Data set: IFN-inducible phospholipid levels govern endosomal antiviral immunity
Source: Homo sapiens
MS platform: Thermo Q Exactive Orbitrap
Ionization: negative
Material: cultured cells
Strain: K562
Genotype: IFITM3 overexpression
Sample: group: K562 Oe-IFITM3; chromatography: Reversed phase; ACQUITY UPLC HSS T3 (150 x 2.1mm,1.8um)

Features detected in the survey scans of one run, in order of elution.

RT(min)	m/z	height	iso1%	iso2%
5.65	270.944	3.8e3	-	-
5.67	170.082	4.6e3	-	-
5.67	208.109	3.8e3	-	-
5.68	202.983	4.4e3	-	-
5.69	367.360	3.9e3	-	-
5.69	223.083	3.8e3	-	-
5.70	246.982	4.4e3	-	-
5.70	211.063	4.2e3	-	-
5.71	713.185	4.6e3	-	-
5.71	212.911	4.0e3	-	-
5.71	234.983	3.9e3	-	-
5.72	283.257	4.0e3	-	-
5.72	229.930	3.9e3	-	-
5.72	283.139	3.9e3	-	-
5.72	301.240	3.8e3	-	-
5.72	315.077	8.3e3	-	-
5.72	619.292	6.0e3	-	-
5.72	309.281	4.4e3	-	-
5.72	172.098	4.3e3	-	-
5.73	297.048	2.6e4	-	-
5.73	314.079	1.3e4	-	-
5.73	209.119	5.9e3	-	-
5.74	188.083	4.4e3	-	-
5.74	255.089	4.0e3	-	-
5.74	221.155	3.9e3	-	-
5.76	325.151	5.0e3	-	-
5.76	1480.993	4.4e3	-	-
5.76	194.883	4.4e3	-	-
5.76	1465.973	4.4e3	-	-
5.76	319.229	4.4e3	-	-
5.78	284.992	6.8e3	-	-
5.78	202.026	4.4e3	-	-
5.81	181.087	4.6e3	-	-
5.82	370.162	4.4e3	-	-
5.85	1281.003	4.9e3	-	-
5.86	207.114	3.9e3	-	-
5.87	255.248	6.9e3	-	-
5.87	162.067	5.1e3	-	-
5.87	202.940	4.7e3	-	-
5.87	209.823	4.5e3	-	-
5.88	222.125	5.8e3	-	-
5.88	269.152	5.6e3	-	-
5.88	452.956	5.4e3	-	-
5.88	371.950	5.2e3	-	-
5.88	183.077	5.1e3	-	-
5.88	439.938	4.5e3	-	-
5.88	236.105	4.2e3	-	-
5.88	280.961	3.9e3	-	-
5.89	485.281	2.9e4	29	-
5.90	150.067	1.9e4	-	-
5.90	453.954	5.5e3	-	-
5.90	220.996	4.5e3	-	-
5.91	296.261	4.8e3	-	-
5.91	305.024	4.7e3	-	-
5.91	394.176	4.1e3	-	-
5.91	421.933	3.9e3	-	-
5.91	234.983	3.8e3	-	-
5.91	1380.996	4.0e3	-	-
5.92	529.307	1.7e4	26	-
5.92	295.265	4.7e3	-	-
5.94	299.160	6.0e3	-	-
5.94	186.122	4.5e3	-	-
5.95	335.191	1.3e4	-	-
5.95	573.334	1.0e4	-	-
5.96	323.191	2.3e4	19	-
5.96	617.360	6.9e3	-	-
5.96	178.880	4.0e3	-	-
5.97	339.328	4.6e3	-	-
5.97	205.160	4.1e3	-	-
5.98	209.005	4.9e3	-	-
5.98	154.098	4.0e3	-	-
5.98	152.071	3.8e3	-	-
5.99	236.141	4.4e3	-	-
5.99	237.187	4.2e3	-	-
5.99	673.484	3.9e3	-	-
6.00	378.158	1.3e4	-	-
6.00	299.224	7.9e3	-	-
6.00	229.110	4.3e3	-	-
6.00	223.020	4.3e3	-	-
6.00	209.155	4.2e3	-	-
6.00	221.155	4.2e3	-	-
6.01	150.067	2.3e4	-	-
6.01	157.051	4.6e3	-	-
6.03	247.171	7.6e3	-	-
6.03	283.139	4.4e3	-	-
6.03	238.949	4.3e3	-	-
6.03	207.114	4.3e3	-	-
6.04	469.160	5.6e3	-	-
6.04	389.181	4.1e3	-	-
6.04	166.098	3.9e3	-	-
6.05	584.151	6.1e3	-	-
6.05	240.969	3.9e3	-	-
6.07	317.891	7.7e3	-	-
6.07	197.021	5.4e3	-	-
6.07	437.199	5.3e3	-	-
6.07	163.840	4.8e3	-	-
6.07	296.261	4.7e3	-	-
6.07	309.281	4.6e3	-	-
6.07	421.933	4.3e3	-	-
6.07	240.910	4.0e3	-	-
